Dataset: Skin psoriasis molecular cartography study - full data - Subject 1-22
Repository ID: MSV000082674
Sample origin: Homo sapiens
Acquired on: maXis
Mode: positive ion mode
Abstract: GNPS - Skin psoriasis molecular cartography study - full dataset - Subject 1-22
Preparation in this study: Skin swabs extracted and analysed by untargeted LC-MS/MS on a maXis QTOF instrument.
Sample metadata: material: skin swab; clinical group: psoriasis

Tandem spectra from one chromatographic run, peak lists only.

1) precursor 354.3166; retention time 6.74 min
BIG PEAKS (30-100%): 313.2904 / 331.3008 / 354.3154
MID-SIZE PEAKS (10-30%): 95.0138 / 117.0734 / 149.0942 / 186.1741 / 250.0780 / 296.2298 / 332.3024 / 333.3067

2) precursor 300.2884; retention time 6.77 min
BIG PEAKS (30-100%): 300.2861
MID-SIZE PEAKS (10-30%): 147.1167 / 181.1633 / 217.1372 / 282.2827 / 283.2625
SMALL PEAKS (0-10%): 207.1764 / 211.1703

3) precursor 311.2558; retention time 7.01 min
BIG PEAKS (30-100%): 311.2532
SMALL PEAKS (0-10%): 95.0865 / 127.1119 / 156.0907 / 185.1542 / 194.0991 / 211.1444 / 237.1071 / 309.1309 / 309.2779

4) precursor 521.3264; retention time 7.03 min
BIG PEAKS (30-100%): 133.0832 / 265.0819 / 333.1852 / 409.1953 / 521.3187
MID-SIZE PEAKS (10-30%): 166.0935 / 169.0345 / 178.1145 / 185.1130 / 186.1172 / 189.0540 / 247.0630 / 248.9951 / 309.2753 / 311.2716 / 312.3043 / 321.1388 / 335.1456 / 339.2943 / 377.2069 / 410.1877 / 411.2341 / 419.2389 / 433.2457 / 440.2197 / 451.3188 / 505.2775 / 519.2598

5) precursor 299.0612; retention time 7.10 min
BIG PEAKS (30-100%): 299.0588
MID-SIZE PEAKS (10-30%): 248.9846 / 256.2617 / 265.0232 / 268.0040 / 281.0515 / 282.0633 / 283.0347 / 284.0307 / 285.0215
SMALL PEAKS (0-10%): 208.0338 / 229.0707 / 231.0055 / 241.1487 / 249.9904 / 266.9923 / 268.9855

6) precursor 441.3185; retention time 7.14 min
BIG PEAKS (30-100%): 441.3192
MID-SIZE PEAKS (10-30%): 361.3283
SMALL PEAKS (0-10%): 151.1011 / 171.1113 / 175.1434 / 191.1831 / 199.0973 / 230.1115 / 263.1766 / 267.1197 / 269.2249 / 286.1173 / 324.1386 / 325.2043 / 362.3360 / 369.2025 / 380.3449 / 415.8255 / 423.2825 / 425.2496 / 437.2764 / 439.1685 / 439.2399

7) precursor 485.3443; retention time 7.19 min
BIG PEAKS (30-100%): 485.3398
MID-SIZE PEAKS (10-30%): 405.3564
SMALL PEAKS (0-10%): 133.0870 / 151.0977 / 156.9405 / 177.1108 / 195.0739 / 195.1232 / 219.1000 / 223.0951 / 246.1644 / 263.0469 / 272.1432 / 327.3008 / 353.2490 / 353.2762 / 370.3438 / 406.3485 / 408.3628 / 422.3168 / 430.3329 / 434.1587 / 480.3340 / 482.2393 / 482.3698

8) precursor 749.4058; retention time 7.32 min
BIG PEAKS (30-100%): 749.4070
MID-SIZE PEAKS (10-30%): 629.4632
SMALL PEAKS (0-10%): 129.1189 / 151.0329 / 177.1071 / 185.0730 / 265.1739 / 369.3050 / 379.2745 / 381.2927 / 382.2326 / 391.2874 / 405.1998 / 415.2717 / 447.2975 / 449.3237 / 475.2210 / 529.2925 / 585.4370 / 623.4382 / 630.4585 / 649.4838 / 669.4984 / 670.5107 / 696.4433 / 700.3589 / 704.4638 / 747.4659

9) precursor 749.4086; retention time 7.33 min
BIG PEAKS (30-100%): 749.4084
SMALL PEAKS (0-10%): 114.1342 / 133.0865 / 177.1111 / 183.2089 / 209.0162 / 211.0548 / 211.0922 / 245.1386 / 277.2495 / 283.2573 / 284.2629 / 293.2856 / 297.1520 / 321.2315 / 325.2839 / 369.2884 / 370.2856 / 398.2088 / 444.3418 / 453.3766 / 551.2911 / 581.0906 / 629.4722 / 630.4527 / 649.4689 / 672.5071 / 685.0659

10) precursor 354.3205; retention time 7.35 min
BIG PEAKS (30-100%): 331.3022 / 332.3039 / 354.3170
MID-SIZE PEAKS (10-30%): 313.2891
SMALL PEAKS (0-10%): 77.0061 / 95.0201 / 99.0596 / 103.0595 / 117.0731 / 131.0943 / 147.0854 / 168.0420 / 181.1287 / 243.1451 / 261.2224 / 267.2615 / 271.1713 / 297.1278 / 314.2896 / 349.3097 / 350.3112 / 352.2816

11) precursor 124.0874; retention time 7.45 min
BIG PEAKS (30-100%): 124.0868
MID-SIZE PEAKS (10-30%): 124.0346
SMALL PEAKS (0-10%): 123.9606 / 124.3994

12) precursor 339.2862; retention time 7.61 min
BIG PEAKS (30-100%): 339.2853
SMALL PEAKS (0-10%): 137.0949 / 191.0887 / 237.1779 / 285.2820 / 323.3039 / 335.1703 / 336.2731 / 337.2422

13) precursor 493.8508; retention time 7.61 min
BIG PEAKS (30-100%): 89.0603 / 133.0878 / 481.2552
MID-SIZE PEAKS (10-30%): 90.0616 / 117.0859 / 134.0907 / 139.0492 / 157.0847 / 166.0904 / 177.1089 / 179.0990 / 211.1674 / 237.1820 / 283.1745 / 309.1924 / 331.2639 / 357.3407 / 361.3359 / 373.7134 / 374.7249 / 377.2163 / 397.2383 / 419.2176 / 421.2390 / 422.2128 / 483.3718 / 485.3413 / 485.8145

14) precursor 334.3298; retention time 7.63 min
BIG PEAKS (30-100%): 107.0690 / 317.3059
MID-SIZE PEAKS (10-30%): 257.1588 / 318.3048
SMALL PEAKS (0-10%): 113.1300 / 147.0518 / 169.1873 / 193.0706 / 211.2396 / 217.1977 / 316.1297 / 317.7495 / 331.0884 / 334.3329

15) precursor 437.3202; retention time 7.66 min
BIG PEAKS (30-100%): 437.3237
MID-SIZE PEAKS (10-30%): 135.0951 / 155.1039 / 163.0735 / 187.1498 / 195.1178 / 241.1998 / 281.2176 / 295.2551 / 327.0801 / 435.3216
SMALL PEAKS (0-10%): 225.2576 / 383.1285 / 421.3534 / 424.3348

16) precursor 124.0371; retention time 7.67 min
BIG PEAKS (30-100%): 107.0578 / 124.0397

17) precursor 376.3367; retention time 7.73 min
BIG PEAKS (30-100%): 267.2633 / 341.3088 / 359.3149
MID-SIZE PEAKS (10-30%): 343.3161 / 360.3249
SMALL PEAKS (0-10%): 113.1308 / 169.1967 / 228.1326 / 230.1377 / 271.0523 / 285.2835 / 335.8540 / 342.3270 / 352.3189

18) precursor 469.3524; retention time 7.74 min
BIG PEAKS (30-100%): 469.3490
SMALL PEAKS (0-10%): 210.1087 / 268.1541 / 271.2128 / 314.3063 / 325.1696 / 362.3572 / 365.2731 / 366.9906 / 412.1991 / 433.4140 / 453.2102 / 467.2550 / 467.2737 / 467.3470

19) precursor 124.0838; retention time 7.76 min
BIG PEAKS (30-100%): 124.0866
SMALL PEAKS (0-10%): 116.9701

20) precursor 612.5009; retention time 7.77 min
BIG PEAKS (30-100%): 595.4857 / 612.5098
MID-SIZE PEAKS (10-30%): 89.0570 / 113.1306 / 131.0741 / 133.0821 / 177.1058 / 227.1317 / 229.1609 / 255.1149 / 256.0831 / 324.1370 / 381.2927 / 596.4927
SMALL PEAKS (0-10%): 103.0740 / 135.0765 / 136.1057 / 225.2556 / 268.1788 / 280.1815 / 281.2144 / 297.2598 / 305.1352 / 313.3065 / 321.2336 / 323.2360 / 433.3330 / 609.4267

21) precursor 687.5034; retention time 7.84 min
BIG PEAKS (30-100%): 687.5031
SMALL PEAKS (0-10%): 115.0744 / 197.1197 / 217.1473 / 237.1278 / 249.1072 / 273.9870 / 275.1585 / 283.2630 / 284.2619 / 301.1369 / 307.2003 / 356.2361 / 369.1411 / 375.2117 / 377.1229 / 393.3243 / 429.2832 / 473.0558 / 503.4114 / 595.2446 / 626.4337 / 630.3201 / 672.3925 / 684.5379 / 685.4433 / 685.4775 / 685.5333

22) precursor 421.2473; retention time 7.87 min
BIG PEAKS (30-100%): 196.9962 / 309.1198 / 421.2475
MID-SIZE PEAKS (10-30%): 90.9782 / 122.0306 / 195.1187 / 419.3604
SMALL PEAKS (0-10%): 133.0852 / 162.1402 / 177.1151 / 177.1605 / 196.1236 / 197.9916 / 237.1096 / 313.3100

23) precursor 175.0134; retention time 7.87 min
BIG PEAKS (30-100%): 175.0159
MID-SIZE PEAKS (10-30%): 95.0465
SMALL PEAKS (0-10%): 160.0995

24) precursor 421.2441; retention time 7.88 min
BIG PEAKS (30-100%): 196.9947 / 309.1227
MID-SIZE PEAKS (10-30%): 168.0368 / 171.1147 / 171.1298 / 177.1087 / 195.1208 / 198.0005 / 213.1604 / 231.2149 / 233.1631 / 253.1482 / 285.2748 / 310.1251 / 313.3035 / 327.1361 / 419.3795
SMALL PEAKS (0-10%): 89.0651 / 118.0356 / 155.1757 / 196.1168 / 230.1263 / 282.8195 / 287.2223 / 419.2029

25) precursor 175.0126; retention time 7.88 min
BIG PEAKS (30-100%): 134.0724

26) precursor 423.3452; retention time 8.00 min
BIG PEAKS (30-100%): 423.3409
SMALL PEAKS (0-10%): 147.1167 / 169.0823 / 178.0957 / 214.1102 / 223.0875 / 287.1466 / 335.1901 / 369.8929 / 407.3063 / 421.2235 / 421.3232 / 421.3807

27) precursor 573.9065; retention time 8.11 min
BIG PEAKS (30-100%): 133.0856 / 177.1092 / 377.2121 / 565.3888 / 571.4230 / 573.9092
MID-SIZE PEAKS (10-30%): 89.0601 / 117.0879 / 144.0762 / 166.0947 / 221.1344 / 227.2081 / 254.1571 / 265.1666 / 287.1497 / 333.1864 / 380.2807 / 380.7717 / 385.3652 / 419.2240 / 455.3351 / 525.2957 / 543.8753 / 547.3310 / 557.4160 / 565.9022 / 566.4117 / 569.3228

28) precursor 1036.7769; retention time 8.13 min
BIG PEAKS (30-100%): 1036.7704
MID-SIZE PEAKS (10-30%): 133.0853 / 177.1126
SMALL PEAKS (0-10%): 89.0596 / 131.0711 / 159.1012 / 175.0961 / 179.1205 / 191.1068 / 211.1312 / 219.1182 / 221.1506 / 223.1548 / 297.3152 / 342.3480 / 385.3684 / 433.3513 / 441.2670 / 486.3014 / 489.3228 / 495.3397 / 514.6617 / 551.3973 / 635.0868 / 935.6754 / 1019.7400 / 1033.7064 / 1034.8453

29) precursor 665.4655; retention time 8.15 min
BIG PEAKS (30-100%): 665.4614
MID-SIZE PEAKS (10-30%): 663.4641
SMALL PEAKS (0-10%): 113.1223 / 151.1424 / 153.0102 / 157.1202 / 161.1131 / 162.1023 / 169.0285 / 227.1229 / 250.1839 / 311.2893 / 312.2860 / 337.2654 / 348.1445 / 351.2189 / 378.2172 / 409.2380 / 410.2339 / 423.3316 / 439.2415 / 477.3458 / 484.3817 / 490.2919 / 545.4514 / 607.4058 / 622.0333 / 663.5145

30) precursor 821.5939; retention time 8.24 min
BIG PEAKS (30-100%): 821.5905
MID-SIZE PEAKS (10-30%): 429.2356
SMALL PEAKS (0-10%): 89.0615 / 97.1016 / 116.0765 / 164.0912 / 209.1181 / 234.1685 / 249.1032 / 279.1885 / 301.1854 / 313.2011 / 381.1893 / 429.1688 / 430.2411 / 431.2377 / 432.2492 / 435.2432 / 529.2053 / 663.4803 / 720.5096 / 761.5381 / 802.5984 / 816.4055 / 817.6123 / 818.6544 / 819.5725 / 819.6396

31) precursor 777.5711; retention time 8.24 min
BIG PEAKS (30-100%): 777.5667
SMALL PEAKS (0-10%): 90.0607 / 126.0722 / 162.0130 / 177.1163 / 179.0947 / 191.1326 / 221.1336 / 223.0537 / 245.1840 / 249.1484 / 277.1826 / 298.3111 / 371.3137 / 385.2194 / 387.1572 / 387.2050 / 388.2754 / 413.2611 / 450.9352 / 490.3394 / 507.3262 / 693.9933 / 750.1133 / 773.6124 / 773.9161 / 774.6178 / 775.6080

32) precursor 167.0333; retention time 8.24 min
BIG PEAKS (30-100%): 124.0845 / 149.0202
MID-SIZE PEAKS (10-30%): 167.0298

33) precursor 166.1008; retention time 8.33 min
BIG PEAKS (30-100%): 84.0427 / 97.1083 / 124.0852 / 148.0876
MID-SIZE PEAKS (10-30%): 110.0930

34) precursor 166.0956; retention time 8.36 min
BIG PEAKS (30-100%): 124.0866 / 166.0972
MID-SIZE PEAKS (10-30%): 125.0923
SMALL PEAKS (0-10%): 83.0218 / 84.0426 / 109.0779 / 120.0826

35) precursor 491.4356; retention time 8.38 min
BIG PEAKS (30-100%): 127.1521 / 177.1089 / 239.1465 / 489.2929 / 491.4297
MID-SIZE PEAKS (10-30%): 89.0562 / 97.0967 / 133.0838 / 152.0074 / 155.1520 / 174.9947 / 196.0190 / 207.0988 / 216.8009 / 257.2090 / 431.2282 / 472.2012 / 475.2804 / 476.4592 / 489.3485
SMALL PEAKS (0-10%): 219.2101 / 282.1401 / 489.2479

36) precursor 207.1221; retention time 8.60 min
BIG PEAKS (30-100%): 165.1142 / 207.1206
MID-SIZE PEAKS (10-30%): 124.0895 / 166.0973 / 167.1003
SMALL PEAKS (0-10%): 126.0641 / 129.9409 / 163.1088 / 166.1123

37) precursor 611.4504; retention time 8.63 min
BIG PEAKS (30-100%): 611.4492
SMALL PEAKS (0-10%): 95.0846 / 117.0924 / 118.0872 / 165.0488 / 192.0800 / 195.0593 / 227.2035 / 273.0998 / 298.2047 / 311.2077 / 327.2050 / 369.2076 / 377.1886 / 398.9704 / 411.3578 / 423.3510 / 441.2900 / 448.2861 / 448.4022 / 452.3481 / 507.3028 / 530.3557 / 552.1053 / 555.1663 / 595.4549 / 609.3489 / 609.4375

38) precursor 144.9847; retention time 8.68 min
BIG PEAKS (30-100%): 104.0440 / 121.9653
MID-SIZE PEAKS (10-30%): 103.9551 / 129.0320

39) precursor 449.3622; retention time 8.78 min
BIG PEAKS (30-100%): 449.3562
MID-SIZE PEAKS (10-30%): 142.1674 / 159.1146 / 447.2889 / 447.3461
SMALL PEAKS (0-10%): 148.9332 / 149.0236 / 172.1080 / 173.0858 / 199.0989 / 307.1812 / 331.1783 / 362.2642 / 408.1796 / 447.1322

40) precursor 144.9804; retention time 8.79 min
BIG PEAKS (30-100%): 121.9670 / 144.9830
MID-SIZE PEAKS (10-30%): 85.0403 / 104.0452 / 131.9663
SMALL PEAKS (0-10%): 86.0623 / 102.0742 / 103.9544 / 122.9704

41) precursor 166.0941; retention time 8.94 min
BIG PEAKS (30-100%): 166.0970
MID-SIZE PEAKS (10-30%): 124.0834
SMALL PEAKS (0-10%): 125.0676 / 125.0883 / 150.0884 / 151.0096

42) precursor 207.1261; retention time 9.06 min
BIG PEAKS (30-100%): 165.1132 / 207.1230
MID-SIZE PEAKS (10-30%): 147.0877 / 166.0983 / 167.1200 / 190.0617 / 191.1070
SMALL PEAKS (0-10%): 124.0856 / 125.0730 / 129.0288 / 148.0838 / 150.0628 / 166.1212

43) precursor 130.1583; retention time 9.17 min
BIG PEAKS (30-100%): 130.1575
MID-SIZE PEAKS (10-30%): 129.1007 / 130.0709 / 130.0975 / 130.1326

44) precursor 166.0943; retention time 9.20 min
BIG PEAKS (30-100%): 166.0982
MID-SIZE PEAKS (10-30%): 124.0879
SMALL PEAKS (0-10%): 83.0604 / 93.0673 / 125.0894

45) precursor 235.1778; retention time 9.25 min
BIG PEAKS (30-100%): 235.1796
MID-SIZE PEAKS (10-30%): 86.0962
SMALL PEAKS (0-10%): 108.0193 / 157.0801 / 165.1021 / 168.0398 / 174.0110 / 196.0922

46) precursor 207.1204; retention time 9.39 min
BIG PEAKS (30-100%): 165.1112 / 166.0947 / 207.1232
MID-SIZE PEAKS (10-30%): 124.0815 / 124.0969 / 148.0897 / 150.1045 / 189.1375
SMALL PEAKS (0-10%): 170.1674

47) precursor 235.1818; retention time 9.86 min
BIG PEAKS (30-100%): 235.1781
MID-SIZE PEAKS (10-30%): 86.0982 / 168.0403
SMALL PEAKS (0-10%): 87.9771 / 152.0615 / 177.0973 / 190.0161 / 191.0194 / 192.0528 / 199.9381

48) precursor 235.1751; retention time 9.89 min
BIG PEAKS (30-100%): 86.0956
MID-SIZE PEAKS (10-30%): 148.0037 / 169.0334 / 176.0198 / 190.0201 / 217.1295
